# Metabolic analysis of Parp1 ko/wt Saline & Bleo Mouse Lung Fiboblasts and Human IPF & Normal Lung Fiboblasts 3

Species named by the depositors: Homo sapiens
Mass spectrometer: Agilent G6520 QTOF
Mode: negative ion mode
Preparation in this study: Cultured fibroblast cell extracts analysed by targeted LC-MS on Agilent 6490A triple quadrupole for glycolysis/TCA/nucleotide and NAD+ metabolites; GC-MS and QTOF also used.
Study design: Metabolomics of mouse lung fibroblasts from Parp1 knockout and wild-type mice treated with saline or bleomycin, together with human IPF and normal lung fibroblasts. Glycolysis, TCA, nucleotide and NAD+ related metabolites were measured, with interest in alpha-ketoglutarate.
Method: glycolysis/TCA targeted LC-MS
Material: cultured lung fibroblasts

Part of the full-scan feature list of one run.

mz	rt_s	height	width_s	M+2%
253.218	703	6.4e2	7	-
127.052	703	6.3e2	8	-
989.012	704	7.5e2	6	-
1007.994	704	7.1e2	5	-
978.978	704	6.4e2	73	-
1046.000	704	6.0e2	10	-
208.933	705	1.4e3	30	-
176.043	705	9.2e2	8	-
210.930	706	8.0e2	15	-
121.031	707	1.1e3	68	-
127.049	707	5.9e2	18	-
249.981	707	5.7e2	10	-
261.059	709	1.5e3	13	-
274.054	709	6.0e2	11	-
210.999	710	1.4e3	12	-
193.053	710	1.4e3	14	-
1063.019	710	6.5e2	60	-
299.004	711	1.1e3	14	-
150.885	711	9.0e2	11	-
196.071	711	6.8e2	10	-
235.178	713	6.8e2	46	-
143.107	714	1.2e3	13	-
171.102	714	9.1e2	55	-
171.134	714	8.6e2	8	-
94.980	716	6.4e2	25	-
141.124	717	1.2e3	13	-
268.800	717	8.3e2	23	-
129.088	718	6.8e2	9	-
116.072	718	6.7e2	48	-
266.802	718	6.0e2	41	-
984.006	719	1.1e3	27	-
154.060	719	8.8e2	21	-
263.011	719	6.6e2	8	-
909.054	719	6.5e2	44	-
198.891	721	6.1e2	15	-
983.418	721	5.8e2	10	-
152.881	722	7.3e2	60	-
235.182	722	5.7e2	10	-
225.095	724	7.2e2	12	-
253.218	724	6.1e2	5	-
316.804	728	5.7e2	19	-
193.054	729	1.1e3	12	-
337.232	730	7.5e2	29	-
199.171	730	6.9e2	19	-
254.961	731	5.6e2	37	-
258.984	732	6.4e2	22	-
427.018	733	9.4e2	10	-
996.282	734	8.6e2	14	-
231.062	734	6.9e2	14	-
171.026	735	5.7e2	22	-
255.109	736	1.0e3	8	-
143.021	736	9.5e2	42	-
316.810	736	6.4e2	10	-
296.926	736	5.7e2	9	-
94.924	737	1.4e3	48	-
176.046	737	1.0e3	35	-
444.977	737	6.3e2	22	-
165.040	738	1.1e3	35	-
983.998	739	1.3e3	16	-
174.992	739	7.3e2	27	-
282.971	739	6.4e2	16	-
940.000	739	6.4e2	96	-
249.034	740	1.3e3	13	-
224.931	740	6.6e2	7	-
729.000	740	6.3e2	9	-
427.012	740	6.1e2	23	-
280.975	741	1.5e3	63	-
362.898	741	7.7e2	11	-
286.910	741	7.3e2	19	-
231.059	741	7.1e2	10	-
362.978	742	1.3e3	63	-
257.045	742	5.6e2	44	-
469.024	743	9.6e2	24	-
280.893	743	8.6e2	20	-
410.988	743	8.5e2	7	-
322.966	743	6.6e2	11	-
253.219	743	5.6e2	8	-
284.267	744	1.3e3	70	-
287.143	744	6.2e2	13	-
388.938	744	5.8e2	15	-
222.935	745	1.3e3	69	-
130.087	745	1.1e3	133	-
402.974	745	8.1e2	28	-
364.973	745	5.6e2	26	-
337.235	746	9.2e2	13	-
255.105	746	8.6e2	12	-
99.005	746	7.9e2	17	-
328.983	747	1.2e3	53	-
263.015	747	1.0e3	8	-
410.983	747	9.8e2	39	-
286.969	747	6.0e2	16	-
344.930	748	5.9e2	18	-
231.062	749	8.3e2	39	-
129.090	749	7.4e2	41	-
320.971	750	1.2e3	60	-
984.010	751	1.3e3	5	-
235.178	751	7.3e2	28	-
468.942	751	7.3e2	27	-
306.934	751	6.5e2	18	-
127.002	752	1.2e3	20	-
364.892	752	7.4e2	10	-
340.994	752	5.9e2	11	-
402.973	752	5.7e2	37	-
131.082	753	1.3e3	41	-
276.946	753	5.7e2	12	-
304.938	754	1.2e3	46	-
282.891	754	5.8e2	44	-
378.930	754	5.6e2	7	-
258.847	755	1.2e3	88	-
316.802	755	7.5e2	14	-
135.035	755	6.0e2	17	-
263.012	756	1.2e3	61	-
204.970	756	6.8e2	16	-
198.970	757	1.1e3	63	-
246.897	757	6.8e2	25	-
200.888	759	7.1e2	89	-
316.809	759	6.6e2	5	-
198.892	760	1.2e3	52	-
322.970	760	6.2e2	21	-
134.894	760	7.2e2	16	-
258.987	760	6.0e2	15	-
238.884	760	5.9e2	10	-
785.981	761	6.2e2	10	-
280.895	763	9.4e2	37	-
386.941	763	8.4e2	26	-
296.925	763	7.5e2	30	-
279.231	763	6.4e2	28	-
187.096	763	5.8e2	9	-
984.006	764	1.2e3	26	-
261.059	764	1.2e3	13	-
174.990	764	6.4e2	28	-
248.835	765	6.4e2	12	-
60.018	766	8.4e2	10	-
235.176	767	8.6e2	23	-
143.020	767	8.3e2	17	-
118.049	767	5.9e2	17	-
728.994	768	6.7e2	59	-
268.800	768	6.6e2	11	-
978.972	768	6.4e2	29	-
882.026	768	5.7e2	100	-
469.023	769	7.5e2	21	-
257.043	771	7.2e2	22	-
709.939	773	5.9e2	63	-
208.933	775	8.6e2	18	-
143.023	775	8.1e2	11	-
116.071	775	6.4e2	61	-
254.960	775	5.9e2	49	-
249.026	776	1.0e3	8	-
272.121	776	6.5e2	7	-
285.099	777	1.1e3	12	-
299.004	777	8.7e2	47	-
755.982	777	8.6e2	76	-
227.202	777	7.2e2	5	-
1008.010	777	5.9e2	14	-
193.052	779	1.0e3	92	-
268.800	779	5.9e2	9	-
261.056	781	7.5e2	9	-
143.020	782	7.6e2	29	-
983.990	783	9.6e2	6	-
253.216	783	6.0e2	14	-
241.215	784	1.0e3	14	-
959.979	785	1.1e3	16	-
192.958	785	6.2e2	20	-
316.804	785	5.9e2	18	-
249.033	786	1.2e3	16	-
171.101	786	9.0e2	79	-
208.069	786	8.9e2	22	-
274.124	787	8.7e2	16	-
308.100	787	7.0e2	11	-
238.884	787	6.6e2	42	-
345.011	788	8.3e2	22	-
246.896	788	6.1e2	17	-
121.030	789	1.2e3	96	-
227.199	789	9.0e2	14	-
94.979	789	7.3e2	60	-
198.891	790	1.0e3	39	-
174.992	790	7.2e2	20	-
273.628	791	1.3e3	21	-
285.101	791	8.7e2	17	-
188.939	791	5.8e2	17	-
193.055	792	8.1e2	10	-
280.976	792	7.0e2	6	-
258.985	793	7.0e2	14	-
192.958	794	5.8e2	27	-
285.096	795	1.1e3	9	-
256.851	795	9.9e2	39	-
785.980	796	7.6e2	11	-
1063.021	796	6.8e2	83	-
253.220	796	6.4e2	6	-
141.124	797	1.1e3	44	-
286.906	799	8.6e2	13	-
143.106	800	1.1e3	56	-
581.955	801	7.6e2	46	-
253.215	801	7.0e2	20	-
127.002	802	5.9e2	9	-
171.136	803	1.0e3	35	-
981.695	803	6.6e2	12	-
269.245	804	7.0e2	72	-
174.990	805	7.0e2	10	-
246.894	805	6.0e2	16	-
